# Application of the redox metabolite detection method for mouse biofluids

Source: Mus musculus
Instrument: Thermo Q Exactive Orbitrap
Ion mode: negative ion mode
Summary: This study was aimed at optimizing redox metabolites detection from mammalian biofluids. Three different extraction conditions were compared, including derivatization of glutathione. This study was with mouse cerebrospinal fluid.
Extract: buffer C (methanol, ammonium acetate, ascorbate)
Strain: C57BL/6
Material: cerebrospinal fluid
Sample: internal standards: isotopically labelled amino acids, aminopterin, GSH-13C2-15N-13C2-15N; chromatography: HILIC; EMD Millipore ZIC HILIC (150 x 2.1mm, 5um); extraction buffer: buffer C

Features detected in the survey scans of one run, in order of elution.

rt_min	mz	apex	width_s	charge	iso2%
0.11	165.997	2.7e4	11	-	-
0.13	127.051	1.9e4	8	-	-
0.13	166.044	1.7e4	6	-	-
0.16	93.019	3.5e4	14	-	-
0.18	297.917	1.9e4	43	-	-
0.21	194.940	2.2e4	18	-	-
0.23	170.082	1.7e4	6	-	-
0.31	96.970	2.2e4	23	-	-
0.31	166.066	2.1e4	21	-	-
0.31	130.095	1.8e4	33	-	-
0.33	134.047	2.3e4	11	-	-
0.36	272.883	6.4e4	3	-	-
0.36	118.927	2.3e4	6	-	-
0.36	381.374	1.8e4	18	-	-
0.36	299.259	1.7e4	9	-	-
0.38	251.096	1.9e4	11	-	-
0.38	163.077	1.9e4	51	-	-
0.38	121.066	1.7e4	12	-	-
0.43	165.997	2.0e4	35	-	-
0.46	134.047	2.2e4	6	-	-
0.46	280.207	1.9e4	11	-	-
0.46	197.155	1.8e4	8	-	-
0.48	113.097	2.6e4	33	-	-
0.48	151.051	2.1e4	8	-	-
0.48	225.025	2.0e4	6	-	-
0.48	194.940	1.8e4	8	-	-
0.51	93.019	4.1e4	23	-	-
0.51	116.934	2.6e4	56	-	-
0.51	213.015	2.2e4	29	-	-
0.53	221.155	2.3e4	11	-	-
0.53	149.061	2.1e4	17	-	-
0.56	156.943	2.1e4	30	-	-
0.58	134.047	3.3e4	6	-	-
0.58	397.227	2.4e4	6	-	-
0.58	197.958	1.7e4	15	-	-
0.61	298.156	3.3e4	15	-	-
0.63	96.977	1.1e5	32	-	-
0.63	94.984	2.0e4	29	-	-
0.63	194.940	1.7e4	6	-	-
0.66	138.056	2.2e4	30	-	-
0.66	376.862	1.7e4	12	-	-
0.68	145.087	1.8e4	15	-	-
0.68	138.942	1.7e4	14	-	-
0.71	105.936	2.6e4	38	-	-
0.71	77.970	2.2e4	18	-	-
0.73	96.977	8.8e4	6	-	-
0.73	187.061	2.9e4	14	-	-
0.73	166.066	2.1e4	9	-	-
0.73	201.113	2.1e4	26	-	-
0.73	130.087	1.8e4	12	-	-
0.76	149.061	2.1e4	17	-	-
0.76	381.232	1.9e4	7	-	-
0.78	267.144	2.3e4	5	-	-
0.78	232.925	2.1e4	5	-	-
0.78	90.028	1.7e4	6	-	-
0.81	125.097	2.0e4	29	-	-
0.84	139.077	2.0e4	24	-	-
0.84	224.028	1.8e4	11	-	-
0.86	166.066	1.9e4	30	-	-
0.91	96.977	1.0e5	11	-	-
0.91	197.958	1.7e4	14	-	-
0.94	145.087	2.2e4	14	-	-
0.94	251.165	2.0e4	3	-	-
0.94	188.093	1.9e4	9	-	-
0.96	94.993	4.4e4	20	-	-
0.96	169.087	4.1e4	18	-	-
0.96	123.045	2.4e4	23	-	-
0.96	166.051	2.1e4	26	-	-
0.96	145.014	1.8e4	12	-	-
0.99	112.040	2.3e4	27	-	-
0.99	153.992	2.1e4	6	-	-
0.99	180.989	1.9e4	14	-	-
0.99	130.087	1.8e4	11	-	-
0.99	151.051	1.7e4	15	-	-
0.99	130.051	1.7e4	14	-	-
1.01	114.936	3.4e4	6	-	-
1.01	400.868	2.4e4	9	-	-
1.01	138.942	2.2e4	21	-	-
1.04	221.118	2.0e4	8	-	-
1.06	74.991	8.6e4	109	-	-
1.06	134.047	4.0e4	15	-	-
1.06	126.092	2.0e4	12	-	-
1.06	167.058	1.8e4	9	-	-
1.06	197.155	1.8e4	11	-	-
1.09	372.067	1.7e4	14	-	-
1.11	103.999	2.4e4	39	-	-
1.11	192.103	1.7e4	36	-	-
1.11	86.025	1.7e4	24	-	-
1.14	95.980	1.5e5	63	-	-
1.14	96.977	1.0e5	45	-	-
1.14	213.015	2.0e4	27	-	-
1.14	348.883	1.7e4	5	-	-
1.16	395.390	1.9e4	8	-	-
1.19	92.025	2.9e4	38	-	-
1.19	166.957	1.8e4	33	-	-
1.21	134.047	3.8e4	12	-	-
1.21	169.087	3.6e4	23	-	-
1.21	123.009	2.1e4	48	-	-
1.21	167.071	1.8e4	8	-	-
1.21	77.970	1.8e4	9	-	-
1.24	223.076	2.2e4	8	-	-
1.24	224.028	1.9e4	3	-	-
1.26	251.096	1.7e4	5	-	-
1.29	173.046	2.0e4	9	-	-
1.29	236.174	1.9e4	3	-	-
1.31	249.171	2.6e4	3	-	-
1.31	123.045	2.1e4	11	-	-
1.31	153.056	1.8e4	6	-	-
1.31	268.924	1.8e4	5	-	-
1.34	114.936	3.2e4	23	-	-
1.34	465.304	2.8e4	10	-	-
1.34	294.135	2.4e4	15	-	-
1.34	232.925	2.2e4	11	-	-
1.34	397.227	2.2e4	5	-	-
1.34	180.989	1.9e4	35	-	-
1.34	253.145	1.9e4	3	-	-
1.36	156.943	2.1e4	30	-	-
1.36	153.992	1.8e4	32	-	-
1.36	197.958	1.8e4	45	-	-
1.39	183.139	1.8e4	11	-	-
1.41	191.108	2.4e4	21	-	-
1.41	236.096	2.4e4	8	-	-
1.41	165.997	2.0e4	45	-	-
1.44	223.134	2.6e4	20	-	-
1.46	201.113	2.5e4	59	-	-
1.46	151.051	1.7e4	41	-	-
1.49	114.020	2.4e4	29	-	-
1.49	291.160	1.8e4	6	-	-
1.51	121.041	2.3e4	51	-	-
1.51	275.169	1.7e4	6	-	-
1.54	134.047	3.5e4	12	-	-
1.56	337.206	2.5e4	5	-	-
1.56	170.082	2.4e4	42	-	-
1.56	96.970	1.8e4	57	-	-
1.56	166.015	1.8e4	8	-	-
1.56	359.892	1.7e4	5	-	-
1.61	183.139	2.1e4	11	-	-
1.61	115.004	2.1e4	9	-	-
1.61	123.009	2.0e4	17	-	-
1.61	227.129	1.9e4	11	-	-
1.61	167.058	1.8e4	27	-	-
1.64	319.899	2.6e4	10	-	-
1.64	168.050	1.9e4	8	-	-
1.66	221.118	1.8e4	20	-	-
1.66	186.115	1.7e4	6	-	-
1.69	221.155	1.9e4	6	-	-
1.69	102.064	1.8e4	6	-	-
1.72	134.047	2.8e4	9	-	-
1.72	94.984	2.0e4	12	-	-
1.72	232.925	1.7e4	15	-	-
1.73	251.096	1.8e4	9	-	-
1.74	222.915	2.0e4	12	-	-
1.74	97.030	1.8e4	21	-	-
1.77	169.087	4.4e4	44	-	-
1.77	213.143	2.4e4	60	-	-
1.79	112.040	1.9e4	35	-	-
1.79	123.045	1.9e4	17	-	-
1.82	221.182	3.2e4	6	-	-
1.82	435.958	2.3e4	6	-	-
1.82	156.943	1.9e4	24	-	-
1.82	138.942	1.8e4	20	-	-
1.82	295.264	1.8e4	6	-	-
1.84	293.143	2.4e4	7	-	-
1.84	244.985	2.1e4	17	-	-
1.84	123.009	1.9e4	17	-	-
1.86	313.078	4.6e4	15	1	-
1.87	240.059	3.2e4	9	-	-
1.87	223.134	2.5e4	11	-	-
1.87	116.934	2.1e4	39	-	-
1.87	168.050	1.8e4	9	-	-
1.87	315.058	1.7e4	6	-	-
1.89	311.099	4.0e4	8	-	-
1.89	269.212	2.8e4	11	-	-
1.89	251.096	2.2e4	9	-	-
1.89	241.057	2.0e4	10	-	-
1.89	279.127	1.8e4	8	-	-
1.91	447.135	2.0e4	8	-	-
1.92	213.015	2.6e4	39	-	-
1.92	166.958	1.9e4	11	-	-
1.94	437.241	5.1e4	8	1	-
1.94	280.952	3.0e4	8	-	-
1.94	375.249	1.6e5	11	1	-
1.94	206.163	2.6e4	6	-	-
1.94	295.264	1.9e4	11	-	-
1.94	277.181	1.8e4	7	-	-
1.96	298.978	1.8e4	8	-	-
1.97	236.096	5.9e4	7	-	-
1.97	294.179	4.1e4	36	-	-
1.97	134.047	3.7e4	15	-	-
1.97	236.105	2.3e4	23	-	-
1.97	138.056	2.0e4	14	-	-
1.97	168.989	1.7e4	6	-	-
1.97	132.868	1.7e4	14	-	-
1.99	145.087	1.7e4	15	-	-
1.99	225.150	1.7e4	12	-	-
2.02	163.062	1.4e5	17	-	-
2.02	197.155	2.2e4	57	-	-
2.04	269.139	3.3e4	9	-	-
2.04	153.092	2.8e4	42	-	-
2.04	113.097	2.3e4	41	-	-
2.04	116.072	1.8e4	26	-	-
2.07	212.075	1.8e4	23	-	-
2.09	209.095	7.5e4	6	-	-
2.09	230.997	3.9e4	8	-	-
2.09	163.076	2.0e4	29	-	-
2.09	166.066	1.9e4	65	-	-
2.09	102.064	1.8e4	15	-	-
2.12	183.139	2.8e4	14	-	-
2.12	96.970	2.3e4	12	-	-
2.12	105.056	1.9e4	12	-	-
2.14	166.040	8.7e4	12	-	-
2.14	149.010	6.9e4	17	-	-
2.14	94.993	3.8e4	145	-	-
2.14	319.899	2.1e4	5	-	-
2.14	127.004	1.9e4	21	-	-
2.17	96.977	1.2e5	53	-	-
2.17	280.207	2.1e4	6	-	-
2.17	197.082	1.8e4	14	-	-
2.17	173.045	1.7e4	15	-	-
2.19	114.936	3.7e4	47	-	-
2.19	156.943	2.3e4	15	-	-
2.19	240.160	2.1e4	9	-	-
2.19	197.958	2.1e4	24	-	-
2.19	116.934	2.1e4	9	-	-
2.19	295.207	1.9e4	10	-	-
2.19	371.219	1.7e4	9	-	-
2.22	138.056	2.1e4	15	-	-
2.22	307.264	1.9e4	27	-	-
2.22	265.163	1.9e4	6	-	-
2.24	199.134	2.7e4	48	-	-
2.27	92.025	3.6e4	110	-	-
2.27	221.118	2.1e4	8	-	-
2.27	112.999	2.0e4	53	-	-
2.29	226.181	4.0e4	26	-	-
2.29	283.256	2.9e4	55	-	-
2.29	134.047	3.4e4	11	-	-
2.29	89.043	3.2e4	15	-	-
2.29	221.082	2.3e4	7	-	-
2.29	293.143	2.1e4	3	-	-
2.29	331.140	1.9e4	12	-	-
2.32	228.160	5.1e4	7	-	-
2.32	185.118	4.4e4	45	-	-
2.32	126.020	1.8e4	23	-	-
2.32	395.390	1.8e4	6	-	-
2.32	192.103	1.7e4	15	-	-
2.34	225.008	3.3e4	10	-	-
2.34	297.280	2.1e4	9	-	-
2.34	173.118	2.1e4	101	-	-
2.37	139.077	2.4e4	15	-	-
2.37	213.113	2.2e4	14	-	-
2.37	136.974	2.2e4	8	-	-
2.37	292.192	2.1e4	9	-	-
2.37	173.046	2.0e4	9	-	-
2.37	372.066	1.9e4	3	-	-
2.37	167.108	1.7e4	12	-	-
2.39	179.035	3.1e4	6	-	-
2.39	94.984	2.5e4	15	-	-
2.39	191.108	2.3e4	56	-	-
2.39	360.239	2.3e4	6	-	-
2.39	213.150	2.0e4	44	-	-
2.39	151.051	1.9e4	44	-	-
2.42	163.076	5.7e4	9	-	-
2.42	444.071	2.9e4	6	-	-
2.42	145.087	2.7e4	23	-	-
2.42	153.992	1.7e4	35	-	-
2.44	309.101	9.3e4	6	-	-
2.44	214.145	5.0e4	5	-	-
2.44	159.103	4.2e4	23	-	-
2.44	190.145	4.1e4	6	-	-
2.44	99.045	3.6e4	59	-	-
2.44	149.061	3.6e4	17	-	-
2.44	241.145	3.5e4	9	-	-
2.44	267.144	2.3e4	7	-	-
2.44	225.150	1.7e4	4	-	-
2.47	121.041	1.5e5	6	-	-
2.47	165.067	8.8e4	8	-	-
2.47	149.036	6.9e4	8	-	-
2.47	398.230	6.8e4	9	1	-
2.47	237.052	6.2e4	5	-	-
2.47	259.033	4.9e4	3	-	-
2.47	238.128	3.4e4	8	-	-
2.47	134.047	3.4e4	8	-	-
2.47	199.007	2.8e4	9	-	-
2.47	125.097	2.6e4	42	-	-
2.47	229.023	2.6e4	5	-	-
2.47	386.084	2.5e4	6	-	-
2.47	339.156	2.5e4	5	-	-
2.47	213.964	2.0e4	9	-	-
2.47	261.134	2.0e4	2	-	-
2.47	299.026	1.7e4	14	-	-
2.49	113.061	4.3e4	62	-	-
2.49	153.031	1.9e4	6	-	-
2.52	138.942	2.2e4	11	-	-
2.52	125.024	2.0e4	32	-	-
2.52	328.925	1.7e4	5	-	-
2.54	222.915	2.3e4	10	-	-
2.54	172.991	1.9e4	9	-	-
2.54	96.970	1.9e4	11	-	-
2.54	238.045	1.8e4	15	-	-
2.57	107.050	3.7e4	213	-	-
2.57	144.975	2.2e4	74	-	-
2.57	212.075	1.8e4	23	-	-
2.57	206.163	1.7e4	17	-	-
2.59	171.012	1.1e5	14	-	-
2.59	169.087	4.9e4	27	-	-
2.59	312.914	2.9e4	24	-	-
2.59	134.047	2.7e4	11	-	-
2.59	105.056	2.7e4	101	-	-
2.59	238.064	2.4e4	11	-	-
2.59	166.066	1.9e4	12	-	-
2.59	138.056	1.9e4	20	-	-
2.59	350.870	1.8e4	14	-	-
2.59	221.155	1.7e4	12	-	-
2.62	236.048	7.0e4	11	-	-
2.62	136.017	4.5e4	14	-	-
2.62	156.943	2.8e4	59	-	-
2.62	152.043	2.0e4	24	-	-
2.62	315.058	1.8e4	5	-	-
2.64	153.031	2.2e4	11	-	-
2.67	180.034	3.8e4	32	-	-
2.67	165.997	2.2e4	71	-	-
2.67	165.056	2.1e4	9	-	-
2.67	221.118	1.8e4	13	-	-
2.69	149.001	1.1e5	12	-	-
2.69	141.056	2.6e4	63	-	-
2.69	166.957	1.8e4	20	-	-
2.71	232.925	1.9e4	16	-	-
2.72	145.014	2.0e4	29	-	-
2.75	131.071	4.8e4	21	-	-
2.77	74.991	9.8e4	175	-	-
2.77	169.087	3.9e4	11	-	-
2.77	159.066	3.5e4	50	-	-
2.77	80.012	1.8e4	12	-	-
2.77	173.118	1.8e4	9	-	-
2.80	93.019	4.5e4	152	-	-
2.80	94.984	2.2e4	23	-	-
2.82	96.977	9.8e4	12	-	-
2.82	134.047	2.8e4	9	-	-
2.82	213.143	2.3e4	32	-	-
2.85	116.035	2.3e4	27	-	-
2.85	96.970	2.2e4	17	-	-
2.87	93.001	5.1e4	264	-	-
2.87	204.051	2.1e4	15	-	-
2.90	222.915	2.2e4	5	-	-
2.90	206.163	2.1e4	18	-	-
2.92	188.986	3.8e4	11	-	-
2.92	96.009	1.9e4	14	-	-
2.95	169.087	3.8e4	32	-	-
2.95	327.180	3.4e4	21	-	-
2.95	151.076	2.5e4	113	-	-
2.95	170.082	2.4e4	32	-	-
2.95	165.056	1.9e4	9	-	-
2.95	166.066	1.8e4	44	-	-
2.95	94.030	1.8e4	17	-	-
2.97	144.030	1.0e5	18	-	-
2.97	84.009	7.9e4	38	-	-
2.97	146.966	4.1e4	116	-	-
2.97	149.995	3.0e4	29	-	-
2.97	289.093	2.5e4	14	-	-
2.97	112.040	2.2e4	84	-	-
2.97	227.020	2.1e4	6	-	-
2.97	188.093	1.9e4	30	-	-
2.97	213.015	1.8e4	9	-	-
3.00	125.024	3.4e4	18	-	-
3.00	341.115	2.0e4	14	-	-
3.00	183.139	1.9e4	12	-	-
3.00	293.143	1.7e4	29	-	-
3.02	125.900	1.8e4	9	-	-
3.05	96.977	1.2e5	36	-	-
3.05	223.076	2.3e4	6	-	-
3.05	138.942	1.7e4	12	-	-
3.07	114.936	6.6e4	20	-	-
3.07	287.041	3.7e4	14	-	-
3.07	116.934	3.3e4	27	-	-
3.07	132.929	3.1e4	44	-	-
3.07	205.035	2.5e4	38	-	-
3.07	251.165	2.2e4	7	-	-
3.07	145.087	2.2e4	54	-	-
3.07	157.014	2.2e4	17	-	-
3.07	249.170	2.0e4	5	-	-
3.10	130.931	5.6e4	92	-	-
3.10	397.227	1.9e4	12	-	-
3.10	213.150	1.7e4	15	-	-
3.10	130.051	1.7e4	12	-	-
3.12	123.902	4.2e4	45	-	-
3.12	426.860	2.4e4	7	-	-
3.12	134.865	2.2e4	23	-	-
3.12	213.016	1.8e4	8	-	-
3.15	161.046	6.4e4	29	-	-
3.15	105.936	4.6e4	23	-	-
3.15	339.327	2.1e4	3	-	-
3.15	282.911	1.8e4	10	-	-
3.17	125.036	7.7e4	17	-	-
3.17	154.947	4.6e4	107	-	-
3.17	294.904	4.4e4	95	-	-
3.17	186.114	3.3e4	20	-	-
3.17	132.868	3.3e4	42	-	-
3.17	232.925	2.8e4	6	-	-
3.17	107.934	2.1e4	21	-	-
3.17	241.083	2.1e4	6	-	-
